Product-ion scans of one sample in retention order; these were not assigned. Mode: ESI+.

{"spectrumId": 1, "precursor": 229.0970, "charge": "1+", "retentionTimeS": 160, "mz": [212.161,201.893,194.981,185.933,184.078,177.044,169.986,154.929,152.961,148.110,143.114,138.179,111.050,109.130,108.087,101.011,100.012,88.868,86.025,70.045,69.032,56.901], "h": [393,407,117,145,351,127,172,147,170,227,120,153,197,547,287,766,1000,277,163,162,192,154]}

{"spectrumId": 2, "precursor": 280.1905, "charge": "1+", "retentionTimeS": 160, "mz": [270.113,262.166,226.888,220.989,219.914,207.122,175.062,166.987,165.987,150.015,148.911,113.115,110.924,98.022,97.116,86.986,81.049,72.058,69.032,58.936,58.005,56.896], "h": [24,43,19,58,24,151,18,22,20,963,1000,36,28,20,24,25,27,23,19,62,34,224]}

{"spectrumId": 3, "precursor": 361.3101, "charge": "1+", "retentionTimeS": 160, "mz": [343.420,325.963,303.154,301.337,290.125,233.218,223.074,217.162,189.150,184.945,164.009,151.086,149.097,141.880,128.964,120.928,109.131,98.959,94.982,85.087,71.073,56.987], "h": [255,218,233,203,170,357,178,240,250,299,202,201,199,277,1000,188,218,380,194,175,537,197]}

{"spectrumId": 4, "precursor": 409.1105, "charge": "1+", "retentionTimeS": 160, "mz": [391.399,362.666,354.787,349.016,338.040,322.954,295.777,290.997,271.191,270.889,264.799,259.047,230.871,229.151,228.802,212.937,174.860,121.014,120.057,112.146,101.117,85.045], "h": [116,91,130,100,167,89,96,111,777,606,87,86,208,431,1000,163,144,155,158,99,159,190]}

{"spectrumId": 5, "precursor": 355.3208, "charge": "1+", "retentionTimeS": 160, "mz": [337.327,285.690,284.993,283.229,268.964,261.136,259.064,245.137,225.214,199.075,147.055,123.143,109.121,101.003,94.969,91.117,86.955,85.088,83.099,74.994,73.035,56.926], "h": [33,18,1000,17,134,17,19,16,20,39,19,31,34,18,46,560,20,22,22,46,580,54]}

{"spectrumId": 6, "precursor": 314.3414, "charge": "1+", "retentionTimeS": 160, "mz": [241.020,228.082,226.128,225.158,153.092,149.990,149.036,125.119,123.087,109.111,100.028,99.065,97.086,91.972,90.975,81.096,79.015,73.037,71.049,69.032,57.014,54.944], "h": [26,16,84,897,34,284,475,18,21,15,26,106,22,573,1000,444,58,19,15,15,42,775]}

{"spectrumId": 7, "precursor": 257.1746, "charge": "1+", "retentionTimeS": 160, "mz": [257.175,239.253,203.129,201.017,187.185,185.026,173.005,171.181,159.121,142.075,141.051,135.942,133.080,121.951,120.882,109.149,108.016,97.021,95.096,81.006,69.010,57.011], "h": [1000,91,115,184,129,121,225,95,154,157,194,459,118,240,112,144,753,125,115,138,180,476]}

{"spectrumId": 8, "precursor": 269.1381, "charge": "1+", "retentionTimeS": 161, "mz": [253.170,235.095,227.951,224.041,214.100,207.826,168.072,158.018,154.934,152.054,142.117,124.089,121.113,118.941,100.114,99.035,95.107,88.085,85.027,68.983,56.926,54.994], "h": [45,50,51,77,51,61,48,291,43,49,42,40,55,46,570,1000,43,38,38,56,284,405]}

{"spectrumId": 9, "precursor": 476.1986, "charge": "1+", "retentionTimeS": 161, "mz": [372.242,371.866,355.902,302.132,301.173,299.118,298.213,296.966,242.023,241.107,239.979,239.094,227.842,227.153,226.122,225.790,225.102,223.078,220.882,169.087,151.087,148.914], "h": [901,423,529,827,1000,538,650,926,518,536,757,394,749,427,627,409,742,693,526,352,478,667]}

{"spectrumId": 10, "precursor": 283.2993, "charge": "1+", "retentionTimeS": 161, "mz": [142.055,88.109,54.936], "h": [1000,404,106]}

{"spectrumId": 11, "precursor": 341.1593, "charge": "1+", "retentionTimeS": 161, "mz": [326.190,325.860,324.033,307.261,289.033,270.204,268.017,250.201,191.048,186.893,163.951,152.999,109.078,99.947,99.086,92.029,91.054,80.930,74.015,73.023,71.068,55.025], "h": [91,255,166,83,205,104,48,46,61,52,54,58,65,479,899,345,1000,58,323,892,147,289]}

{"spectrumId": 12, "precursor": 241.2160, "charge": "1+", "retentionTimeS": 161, "mz": [223.152,215.111,213.052,205.123,197.026,185.060,175.037,158.871,157.008,140.996,124.991,123.126,106.976,105.096,97.084,86.068,83.081,74.930,68.951,66.931,56.983,54.901], "h": [189,161,450,99,1000,177,80,148,323,132,90,115,89,122,126,225,211,83,200,88,202,203]}

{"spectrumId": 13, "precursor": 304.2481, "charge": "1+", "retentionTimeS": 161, "mz": [286.080,225.275,215.111,212.855,199.150,148.956,143.018,142.070,121.028,113.087,111.083,108.868,105.056,100.127,99.093,95.059,83.101,80.966,72.922,71.081,69.067,54.918], "h": [30,23,96,27,117,25,26,36,25,258,1000,29,23,44,186,43,44,53,55,26,514,36]}

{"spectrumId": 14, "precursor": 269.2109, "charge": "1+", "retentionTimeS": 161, "mz": [251.064,135.121,125.139,111.049,109.123,107.061,99.111,97.070,80.969,71.060,69.022,56.916], "h": [18,13,11,11,13,11,1000,20,40,13,22,38]}

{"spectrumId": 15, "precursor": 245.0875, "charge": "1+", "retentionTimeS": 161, "mz": [226.987,221.993,218.935,217.125,216.753,204.043,199.039,185.051,178.930,170.911,162.957,160.937,144.929,133.074,114.051,98.978,86.043,84.037,83.111,74.076,69.003,54.987], "h": [198,590,221,303,133,624,145,143,120,157,1000,581,480,120,155,378,207,329,370,126,180,371]}

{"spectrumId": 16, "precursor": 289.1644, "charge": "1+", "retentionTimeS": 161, "mz": [271.293,243.046,229.062,219.167,202.960,185.171,173.121,171.166,162.939,149.065,136.964,135.026,133.036,123.105,119.025,111.087,99.014,97.095,95.092,71.010,56.939,54.941], "h": [285,118,243,76,78,90,72,113,114,125,87,101,131,87,99,83,1000,79,196,98,77,286]}

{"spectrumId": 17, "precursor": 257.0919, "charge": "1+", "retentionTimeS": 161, "mz": [239.076,210.997,200.874,199.220,183.004,159.049,157.198,142.066,141.021,135.984,135.018,122.113,109.040,107.927,99.010,96.979,91.106,85.071,81.028,68.964,56.944,54.979], "h": [264,158,136,175,215,130,123,422,198,752,173,453,157,1000,147,215,112,323,196,317,699,165]}

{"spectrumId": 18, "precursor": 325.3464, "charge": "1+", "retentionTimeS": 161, "mz": [307.138,288.969,283.191,265.111,238.102,237.046,161.153,159.080,135.016,111.048,109.020,96.997,95.081,87.065,86.046,85.122,84.036,83.032,71.015,69.002,58.928,56.963], "h": [749,322,196,373,200,193,218,250,168,463,222,176,313,190,228,555,168,224,402,637,275,1000]}

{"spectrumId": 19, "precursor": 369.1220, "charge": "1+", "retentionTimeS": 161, "mz": [356.075,302.232,301.902,300.967,286.043,285.107,270.069,169.155,168.049,151.007,148.989,147.016,130.055,129.070,112.069,111.041,101.025,91.984,91.012,74.080,73.010,56.989], "h": [441,209,312,217,1000,410,230,231,270,198,244,438,358,797,427,953,421,196,869,216,563,192]}

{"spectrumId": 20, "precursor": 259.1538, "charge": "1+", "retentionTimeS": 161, "mz": [240.904,217.271,214.998,212.980,202.995,197.078,189.227,182.973,173.155,169.039,166.890,158.903,156.940,147.029,141.929,128.916,127.958,111.100,101.090,99.048,86.011,54.978], "h": [404,162,1000,491,188,536,162,229,173,167,248,883,300,245,193,454,158,413,238,272,178,259]}

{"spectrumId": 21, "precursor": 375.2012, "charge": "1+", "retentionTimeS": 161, "mz": [359.212,357.308,316.059,302.260,301.149,289.053,287.291,285.339,261.930,247.291,234.084,216.962,190.928,170.921,160.976,157.173,135.157,129.155,108.964,99.037,96.856,90.984], "h": [99,602,47,72,83,133,73,49,88,49,69,47,122,110,77,52,97,140,74,1000,105,125]}

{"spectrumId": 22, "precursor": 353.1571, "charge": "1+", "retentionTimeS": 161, "mz": [325.097,317.029,308.909,295.242,289.036,282.922,269.901,265.045,262.877,238.953,234.786,230.062,169.098,137.127,135.037,111.047,100.007,99.050,95.019,84.937,70.996,56.950], "h": [106,70,59,123,67,52,48,148,70,76,48,93,49,49,57,65,302,1000,61,87,53,221]}

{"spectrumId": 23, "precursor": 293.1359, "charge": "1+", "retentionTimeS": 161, "mz": [275.303,236.959,235.082,219.268,195.039,193.023,191.158,177.097,149.007,137.004,134.933,123.070,121.107,111.014,107.043,95.126,93.097,82.978,80.993,66.929,58.977,56.964], "h": [379,280,367,566,448,454,364,283,672,366,424,925,334,440,339,390,320,611,474,417,1000,879]}

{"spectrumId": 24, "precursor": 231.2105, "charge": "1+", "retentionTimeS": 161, "mz": [213.165,203.208,202.849,189.150,185.213,175.174,173.043,170.988,161.114,158.864,157.118,149.015,148.096,146.981,131.162,104.988,101.083,83.022,79.112,68.995,67.040,54.935], "h": [932,328,482,1000,800,518,565,569,352,429,714,332,334,510,313,321,416,592,433,700,402,308]}

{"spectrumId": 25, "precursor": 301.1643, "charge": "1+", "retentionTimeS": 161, "mz": [282.925,273.107,259.732,259.030,257.157,255.089,242.216,241.776,229.027,215.173,213.913,213.038,158.958,140.016,132.977,128.977,125.944,113.009,107.018,98.978,83.010,54.953], "h": [1000,226,263,234,146,609,330,569,255,189,191,128,208,146,253,130,174,471,147,216,363,254]}

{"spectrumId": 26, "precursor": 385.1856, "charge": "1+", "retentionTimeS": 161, "mz": [299.987,299.007,296.018,262.896,244.900,239.962,239.046,228.102,227.034,225.976,225.020,222.122,220.976,219.034,168.008,167.033,162.940,149.036,99.016,91.980,90.951,73.032], "h": [267,162,234,204,326,458,325,143,159,1000,858,395,185,238,112,214,136,275,237,88,149,181]}

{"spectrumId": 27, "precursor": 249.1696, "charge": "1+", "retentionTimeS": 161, "mz": [203.189,193.091,175.159,162.923,161.019,160.144,158.928,137.072,135.026,132.965,118.966,118.048,115.073,109.014,96.976,93.024,86.074,81.079,71.021,58.998,56.986,54.926], "h": [164,732,85,87,1000,106,149,142,243,86,91,475,133,158,92,90,241,103,87,262,611,113]}

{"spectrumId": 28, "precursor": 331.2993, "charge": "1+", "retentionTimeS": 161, "mz": [270.871,259.022,238.113,228.984,214.905,203.184,177.132,174.941,171.102,161.007,150.001,117.117,108.013,101.081,98.929,97.054,92.011,91.054,89.020,81.035,73.022,57.061], "h": [68,43,44,77,69,46,55,49,57,99,35,121,152,33,1000,42,46,38,38,88,122,45]}

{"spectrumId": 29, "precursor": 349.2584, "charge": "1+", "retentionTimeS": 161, "mz": [305.106,287.353,260.995,255.314,230.268,218.142,216.168,209.061,202.147,182.122,171.064,161.959,148.953,148.165,147.134,132.976,119.095,117.094,112.929,99.010,88.942,56.956], "h": [86,85,120,96,125,217,137,322,250,97,423,124,152,197,584,296,96,140,129,1000,107,227]}

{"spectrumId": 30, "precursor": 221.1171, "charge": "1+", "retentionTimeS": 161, "mz": [208.009,204.141,193.777,179.997,177.154,166.075,159.198,150.103,143.870,140.000,134.009,104.969,99.983,95.973,95.100,92.952,92.098,91.033,87.065,75.089,74.033,72.972], "h": [44,828,27,49,35,37,20,38,27,32,25,20,21,61,32,26,671,1000,80,36,503,897]}

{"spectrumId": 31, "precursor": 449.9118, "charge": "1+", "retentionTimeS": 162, "mz": [415.071,381.889,355.138,354.671,338.262,322.830,320.825,319.069,256.770,244.942,234.755,228.253,212.909,210.917,209.034,194.208,179.112,135.047,125.956,98.999,81.014,64.966], "h": [447,125,354,134,160,238,165,144,158,122,114,133,194,219,327,145,617,242,130,1000,140,159]}

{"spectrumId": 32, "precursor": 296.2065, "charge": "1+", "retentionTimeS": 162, "mz": [236.144,230.051,229.088,228.016,226.974,226.045,224.946,222.072,212.149,209.027,175.120,149.039,97.079,92.015,91.052,87.066,83.097,74.897,73.981,73.034,58.998,56.967], "h": [12,20,13,130,79,1000,372,15,10,11,11,11,13,80,200,71,15,12,77,208,28,41]}

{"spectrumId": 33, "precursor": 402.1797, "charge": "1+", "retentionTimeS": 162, "mz": [314.148,299.964,299.024,296.130,295.127,239.939,239.065,227.946,226.914,226.085,225.048,222.016,220.932,171.059,168.031,166.923,150.081,149.025,100.043,99.010,91.011,73.002], "h": [218,508,160,1000,293,688,625,124,148,947,973,522,397,155,117,212,141,234,202,554,147,192]}

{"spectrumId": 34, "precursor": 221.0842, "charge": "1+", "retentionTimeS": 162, "mz": [209.019,205.090,177.046,148.978,145.068,135.150,125.122,121.012,109.079,107.132,98.994,96.982,95.001,93.045,92.070,91.005,80.965,74.978,73.950,72.989,69.030,56.960], "h": [33,45,92,1000,25,38,22,36,53,35,22,26,41,172,41,324,24,71,28,198,33,48]}

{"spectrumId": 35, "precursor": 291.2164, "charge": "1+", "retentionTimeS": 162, "mz": [273.172,253.096,248.937,227.084,217.161,212.978,197.064,175.009,162.927,149.011,133.129,123.063,121.052,104.973,101.139,94.958,82.968,81.010,70.944,69.052,58.977,57.016], "h": [164,74,78,68,91,170,214,98,88,68,84,117,1000,117,78,104,71,83,101,73,243,588]}

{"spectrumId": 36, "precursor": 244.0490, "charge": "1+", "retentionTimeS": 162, "mz": [233.999,225.936,216.141,215.814,213.975,187.927,185.948,179.952,161.990,159.932,131.963,129.923,112.041,111.003,108.969,99.032,84.964,83.051,73.001,57.918,56.921,54.973], "h": [43,66,80,65,38,27,23,44,34,258,38,53,116,29,22,29,92,1000,304,25,28,784]}

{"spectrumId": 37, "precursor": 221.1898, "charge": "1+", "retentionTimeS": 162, "mz": [207.035,203.114,179.139,174.997,165.062,163.112,161.093,151.056,143.005,137.082,133.060,121.147,105.007,95.016,93.097,90.972,79.003,76.978,74.950,73.017,62.962,56.988], "h": [26,13,18,17,16,14,32,23,25,30,15,17,41,122,25,990,17,22,35,1000,15,14]}

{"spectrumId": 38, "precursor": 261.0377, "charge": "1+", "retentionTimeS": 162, "mz": [219.113,216.043,203.183,202.816,191.221,188.015,169.917,161.192,160.005,159.164,157.992,154.982,148.813,135.061,133.009,130.949,121.005,115.918,114.154,113.022,58.933,56.955], "h": [1000,498,226,255,286,306,210,209,212,265,293,168,339,324,284,225,204,168,214,266,208,233]}

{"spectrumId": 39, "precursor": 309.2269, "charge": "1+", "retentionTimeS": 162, "mz": [293.198,252.995,239.100,238.138,237.178,226.995,224.985,223.119,221.064,210.942,199.034,165.065,121.066,101.064,99.064,95.044,93.015,91.004,72.965,69.029,58.899,56.959], "h": [66,19,1000,26,19,68,437,30,883,15,15,16,22,32,19,18,20,175,212,42,24,89]}

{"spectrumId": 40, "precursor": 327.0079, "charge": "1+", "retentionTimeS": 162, "mz": [310.148,293.087,252.014,251.301,239.995,239.050,233.862,230.082,226.977,225.090,221.125,216.087,184.983,153.064,122.905,120.078,100.108,99.017,94.920,85.107,73.041,70.965], "h": [70,29,29,29,29,1000,32,61,40,296,568,51,29,37,29,28,28,318,53,34,37,36]}

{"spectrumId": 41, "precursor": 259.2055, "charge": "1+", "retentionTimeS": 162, "mz": [240.979,231.021,215.022,213.025,201.052,197.080,185.000,175.159,168.952,166.932,161.021,158.937,156.935,147.051,141.952,135.050,129.059,111.034,100.928,98.999,80.957,68.963], "h": [717,236,1000,830,451,634,315,412,228,638,318,785,378,280,251,435,676,580,344,699,314,256]}

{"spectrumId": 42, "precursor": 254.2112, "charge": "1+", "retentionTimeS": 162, "mz": [239.109,236.026,225.929,197.888,194.872,161.169,153.898,149.025,140.845,137.985,137.157,120.041,118.976,111.066,109.081,99.938,97.118,95.015,87.024,82.970,68.984,56.933], "h": [180,1000,188,350,120,134,134,188,302,180,137,184,208,147,283,170,187,479,200,160,225,126]}

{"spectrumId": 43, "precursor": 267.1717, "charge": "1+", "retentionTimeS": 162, "mz": [249.211,243.888,239.202,231.153,189.030,169.042,162.895,150.973,137.139,135.104,121.008,119.051,105.005,99.027,97.051,95.037,85.020,83.036,81.108,71.028,69.057,56.932], "h": [1000,196,190,327,182,202,272,192,309,215,485,296,209,881,414,659,363,194,348,271,193,649]}

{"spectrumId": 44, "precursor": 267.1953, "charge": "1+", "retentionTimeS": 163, "mz": [251.185,195.140,135.136,124.976,111.147,109.092,99.047,96.990,95.058,85.013,83.031,81.061,71.031,69.098,56.963,54.934], "h": [17,15,13,15,17,17,1000,28,15,11,26,45,20,34,41,295]}

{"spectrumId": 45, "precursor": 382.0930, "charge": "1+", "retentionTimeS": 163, "mz": [366.257,359.180,326.975,323.399,281.228,267.122,260.060,244.753,242.771,242.181,241.837,216.116,213.887,202.055,200.811,165.072,164.100,158.974,126.038,112.981,95.004,91.026], "h": [272,154,1000,325,295,197,195,178,189,485,728,514,236,171,149,230,166,225,273,230,186,229]}

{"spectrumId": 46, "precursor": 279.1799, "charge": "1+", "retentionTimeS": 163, "mz": [260.064,236.300,235.825,232.037,222.011,220.907,218.100,205.838,203.059,193.950,193.035,179.985,178.164,177.012,176.073,163.003,159.963,158.030,133.166,121.133,56.970,44.941], "h": [222,1000,132,114,175,146,110,426,245,137,156,158,163,230,156,116,152,265,146,128,364,113]}

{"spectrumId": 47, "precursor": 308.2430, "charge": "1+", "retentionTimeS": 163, "mz": [290.948,244.097,213.041,174.879,173.042,151.081,133.106,129.076,121.911,120.970,115.063,113.078,101.092,99.125,95.025,89.064,81.096,72.977,68.973,58.946,56.921,54.894], "h": [204,138,109,104,180,139,108,186,302,418,181,112,1000,127,217,111,111,187,135,520,608,109]}

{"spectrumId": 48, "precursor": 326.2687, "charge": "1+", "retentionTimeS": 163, "mz": [309.179,257.110,250.955,232.984,229.151,228.115,215.170,187.140,185.032,183.077,174.951,171.095,168.896,152.973,137.082,133.111,98.956,95.097,83.014,81.073,58.946,57.052], "h": [44,24,172,327,91,36,43,27,42,36,194,71,23,144,27,23,1000,63,24,23,27,61]}

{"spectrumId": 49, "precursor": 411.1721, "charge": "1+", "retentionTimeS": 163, "mz": [411.172,393.079,382.967,380.774,368.934,345.167,336.996,327.130,307.861,303.029,272.992,272.007,265.084,249.000,237.139,231.071,228.141,217.087,192.166,141.115,123.060,121.074], "h": [1000,155,104,77,322,61,74,717,56,57,176,87,138,66,85,278,60,85,107,78,100,171]}

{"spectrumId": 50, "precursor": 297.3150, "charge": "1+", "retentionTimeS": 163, "mz": [283.942,282.228,280.104,255.921,245.033,230.001,229.197,228.849,228.003,227.065,226.005,182.032,111.025,98.978,90.985,87.074,81.066,73.953,72.958,71.932,69.024,57.040], "h": [96,135,100,84,130,89,160,140,1000,534,412,227,133,206,120,174,143,128,378,98,103,162]}

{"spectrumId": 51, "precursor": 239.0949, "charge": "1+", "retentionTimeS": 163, "mz": [222.149,212.159,194.126,158.077,155.026,138.026,130.076,123.995,122.945,114.119,105.073,98.985,92.052,91.010,89.046,88.049,73.995,72.926,71.057,67.025,57.921,56.965], "h": [1000,120,192,406,108,119,104,203,157,114,117,127,201,187,355,105,134,305,117,109,184,316]}

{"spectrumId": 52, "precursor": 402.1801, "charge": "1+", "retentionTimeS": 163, "mz": [387.244,376.715,315.965,302.146,301.003,298.327,298.014,297.215,295.998,242.016,241.010,240.078,239.232,228.018,226.874,226.061,225.120,224.221,223.212,168.957,149.041,71.042], "h": [242,269,282,545,270,307,662,500,304,240,645,691,246,912,1000,534,452,367,240,334,460,395]}

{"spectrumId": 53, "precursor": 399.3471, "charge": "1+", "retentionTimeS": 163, "mz": [383.136,346.979,340.907,337.249,271.858,258.997,241.069,214.948,213.042,210.268,200.060,199.092,142.983,129.917,129.161,111.939,111.000,100.960,88.074,86.080,85.100,83.015], "h": [245,281,197,172,204,1000,687,352,262,329,564,606,253,262,500,238,230,903,508,172,661,308]}

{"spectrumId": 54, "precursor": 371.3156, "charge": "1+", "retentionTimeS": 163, "mz": [357.285,356.979,355.351,303.006,301.078,286.962,285.985,284.916,270.893,250.142,185.092,168.928,150.950,149.024,130.168,129.033,112.026,110.982,93.108,90.956,75.002,73.076], "h": [197,358,517,181,203,984,252,359,293,185,165,210,199,421,178,474,219,557,200,708,238,1000]}

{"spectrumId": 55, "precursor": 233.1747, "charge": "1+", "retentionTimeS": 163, "mz": [219.271,218.164,215.215,190.973,187.055,177.105,175.045,173.134,159.088,146.868,145.067,134.914,133.004,121.089,106.965,105.027,101.080,100.053,95.092,81.037,58.948,56.972], "h": [228,317,522,284,375,240,415,510,374,267,264,583,403,369,418,476,239,271,490,315,1000,957]}

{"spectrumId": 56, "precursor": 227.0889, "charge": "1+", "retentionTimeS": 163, "mz": [209.166,167.080,162.986,149.046,145.097,135.100,123.127,121.082,111.147,106.981,105.072,98.958,95.050,93.064,85.019,83.051,81.016,73.006,71.056,68.980,56.991,54.972], "h": [86,13,14,16,15,24,32,31,19,25,12,12,31,13,37,549,18,228,19,36,38,1000]}

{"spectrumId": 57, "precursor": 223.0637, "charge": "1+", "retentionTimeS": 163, "mz": [210.962,209.156,208.847,207.157,197.089,168.982,165.182,147.031,122.997,121.109,113.021,107.096,105.030,99.081,97.059,95.014,93.025,80.965,79.069,68.990,57.050,54.900], "h": [22,17,27,32,42,16,17,43,16,17,14,21,267,23,24,37,19,354,116,59,37,1000]}

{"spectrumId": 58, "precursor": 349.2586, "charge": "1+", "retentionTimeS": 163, "mz": [339.064,330.885,313.243,303.240,293.230,289.140,271.048,261.118,231.119,229.163,228.825,203.178,193.044,163.062,157.104,149.001,147.112,135.104,125.045,121.047,99.008,57.017], "h": [46,61,74,124,97,47,108,68,74,197,81,46,52,58,125,333,1000,50,74,87,171,290]}

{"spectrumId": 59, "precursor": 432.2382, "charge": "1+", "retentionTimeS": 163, "mz": [415.286,398.100,361.887,361.229,292.185,290.690,237.138,212.883,209.006,148.952,136.135,135.026,134.014,133.007,120.114,119.038,100.862,99.051,85.057,74.962,74.012,70.988], "h": [158,94,63,126,93,82,106,77,108,465,125,81,79,65,222,476,96,1000,474,106,64,618]}

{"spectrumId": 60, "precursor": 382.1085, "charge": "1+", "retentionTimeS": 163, "mz": [367.284,364.232,313.708,268.234,258.969,241.069,226.000,219.996,210.162,196.946,181.225,163.991,161.167,144.838,131.171,117.129,115.041,105.014,101.088,71.894,59.061,56.906], "h": [69,58,41,39,371,1000,59,39,62,356,52,172,38,59,48,84,47,43,68,38,134,67]}

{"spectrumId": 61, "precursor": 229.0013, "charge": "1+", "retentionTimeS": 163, "mz": [212.185,211.840,202.089,183.986,174.090,149.116,147.954,142.005,135.124,115.134,113.994,113.003,108.909,108.041,101.082,100.080,96.912,89.016,82.968,70.055,69.038,56.920], "h": [102,158,450,243,112,126,227,95,102,370,159,107,315,529,1000,882,105,94,89,146,170,114]}

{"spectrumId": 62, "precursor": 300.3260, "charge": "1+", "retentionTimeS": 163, "mz": [284.024,283.256,282.006,262.133,258.872,246.142,241.108,229.183,212.983,205.032,196.035,184.984,183.097,177.091,175.073,142.078,123.064,111.951,101.909,97.052,71.052,57.035], "h": [295,221,675,146,140,166,235,162,132,222,144,122,167,113,172,251,271,124,229,272,148,1000]}

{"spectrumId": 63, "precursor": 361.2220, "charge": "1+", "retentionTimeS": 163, "mz": [343.369,342.975,326.947,325.378,297.038,269.160,265.089,253.095,207.135,185.068,164.098,163.102,156.882,151.105,147.061,142.068,129.043,109.132,101.133,99.010,69.068,56.994], "h": [206,236,176,207,238,130,150,142,165,315,142,455,262,204,241,137,1000,149,377,387,284,195]}

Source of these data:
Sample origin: Homo sapiens
Instrument: Orbitrap Eclipse
Sample: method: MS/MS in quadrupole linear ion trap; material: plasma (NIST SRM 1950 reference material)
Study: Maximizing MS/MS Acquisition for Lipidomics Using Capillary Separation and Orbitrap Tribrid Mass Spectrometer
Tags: lipidomics, nanoLC, tribrid instrument
MassIVE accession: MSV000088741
